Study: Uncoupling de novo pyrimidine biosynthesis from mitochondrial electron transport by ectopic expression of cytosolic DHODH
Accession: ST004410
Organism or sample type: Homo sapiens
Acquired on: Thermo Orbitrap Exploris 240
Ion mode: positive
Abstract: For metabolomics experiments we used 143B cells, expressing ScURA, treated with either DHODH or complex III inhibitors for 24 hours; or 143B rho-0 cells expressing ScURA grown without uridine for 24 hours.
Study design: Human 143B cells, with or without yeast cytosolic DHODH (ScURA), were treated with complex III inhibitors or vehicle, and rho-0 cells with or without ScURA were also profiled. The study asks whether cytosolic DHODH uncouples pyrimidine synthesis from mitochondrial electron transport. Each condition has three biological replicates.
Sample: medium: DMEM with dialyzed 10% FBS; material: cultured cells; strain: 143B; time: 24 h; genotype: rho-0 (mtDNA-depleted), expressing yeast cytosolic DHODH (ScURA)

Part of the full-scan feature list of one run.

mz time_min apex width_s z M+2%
220.107 2.78 2.1e5 15 - -
505.175 2.78 2.0e5 12 - -
242.108 2.78 1.2e5 6 - -
146.081 2.78 1.0e5 28 - -
280.056 2.78 8.9e4 12 - -
213.095 2.78 7.0e4 12 - -
193.143 2.78 6.5e4 215 - -
453.188 2.79 6.2e5 18 1 8
306.307 2.79 4.6e5 35 - -
243.097 2.79 8.2e4 14 - -
116.034 2.79 7.3e4 10 - -
151.116 2.79 7.3e4 8 - -
174.128 2.79 7.2e4 126 - -
158.154 2.79 7.0e4 86 - -
324.092 2.79 6.8e4 11 - -
73.028 2.79 6.2e4 15 - -
305.171 2.79 6.0e4 12 - -
85.076 2.81 2.7e5 4 - -
323.181 2.81 1.6e5 15 - -
103.087 2.81 1.5e5 5 - -
245.113 2.81 1.4e5 11 - -
304.311 2.81 1.4e5 21 - -
480.232 2.81 1.2e5 16 - -
144.982 2.81 1.1e5 97 - -
175.108 2.81 9.8e4 12 - -
60.525 2.81 8.1e4 8 - -
390.224 2.81 7.8e4 7 - -
476.307 2.81 7.1e4 20 - -
469.196 2.81 6.8e4 8 - -
258.074 2.83 8.3e5 14 1 8
483.193 2.83 5.2e5 10 1 -
98.024 2.83 1.9e5 11 - -
226.926 2.83 1.2e5 17 - -
152.071 2.83 9.5e4 15 - -
377.146 2.83 8.5e4 16 - -
694.281 2.83 6.9e4 6 - -
112.087 2.83 6.5e4 42 - -
221.115 2.84 6.5e5 11 1 -
264.082 2.84 4.8e5 18 1 -
90.055 2.84 4.0e5 8 - -
220.104 2.84 1.6e5 9 - -
242.092 2.84 1.5e5 12 - -
246.114 2.84 1.1e5 13 - -
264.253 2.84 7.7e4 7 - -
242.158 2.84 7.3e4 36 - -
89.107 2.86 1.0e5 28 - -
318.279 2.86 9.7e4 11 - -
461.254 2.86 9.2e4 14 - -
165.112 2.86 7.5e4 17 - -
610.184 2.86 6.5e4 27 - -
180.102 2.87 3.0e5 7 - -
475.170 2.87 2.0e5 16 - -
176.038 2.87 1.3e5 14 - -
197.092 2.87 9.3e4 14 - -
394.316 2.87 7.4e4 37 - -
167.107 2.87 6.7e4 54 - -
117.066 2.87 6.1e4 12 - -
132.102 2.89 1.5e5 14 - -
162.076 2.89 1.2e5 10 - -
242.284 2.89 8.3e4 37 - -
306.122 2.90 1.2e5 13 - -
304.311 2.90 1.0e5 13 - -
132.066 2.90 1.0e5 14 - -
182.056 2.92 8.3e4 10 - -
107.070 2.92 6.2e4 34 - -
156.981 2.93 1.4e5 67 - -
255.145 2.93 6.4e4 17 - -
180.102 2.95 4.3e5 7 1 -
269.107 3.03 8.4e4 10 - -
128.954 3.03 7.8e4 27 - -
182.102 3.03 6.7e4 14 - -
165.076 3.03 6.2e4 12 - -
205.118 3.04 1.3e5 16 - -
185.092 3.06 1.3e5 21 - -
304.312 3.06 6.4e4 24 - -
268.104 3.07 5.9e5 12 - -
236.051 3.07 1.0e5 12 - -
192.087 3.07 8.1e4 13 - -
304.289 3.07 7.1e4 13 - -
246.145 3.09 1.6e5 23 - -
212.089 3.09 7.4e4 20 - -
290.135 3.11 9.1e4 15 - -
212.033 3.11 6.3e4 28 - -
156.066 3.12 1.9e5 12 - -
208.133 3.12 1.2e5 22 - -
353.117 3.14 2.5e5 17 1 -
174.076 3.14 1.4e5 15 - -
314.092 3.14 1.2e5 14 - -
127.050 3.20 1.9e5 14 - -
136.062 3.25 2.3e5 13 - -
96.045 3.25 1.6e5 10 - -
269.125 3.26 8.3e4 18 - -
221.113 3.26 7.1e4 20 - -
210.134 3.28 9.7e4 66 - -
212.089 3.28 7.1e4 17 - -
315.159 3.28 6.5e4 37 - -
180.087 3.29 7.3e4 10 - -
146.118 3.32 1.6e5 12 - -
194.085 3.34 1.0e6 36 - -
230.248 3.34 5.1e5 31 1 -
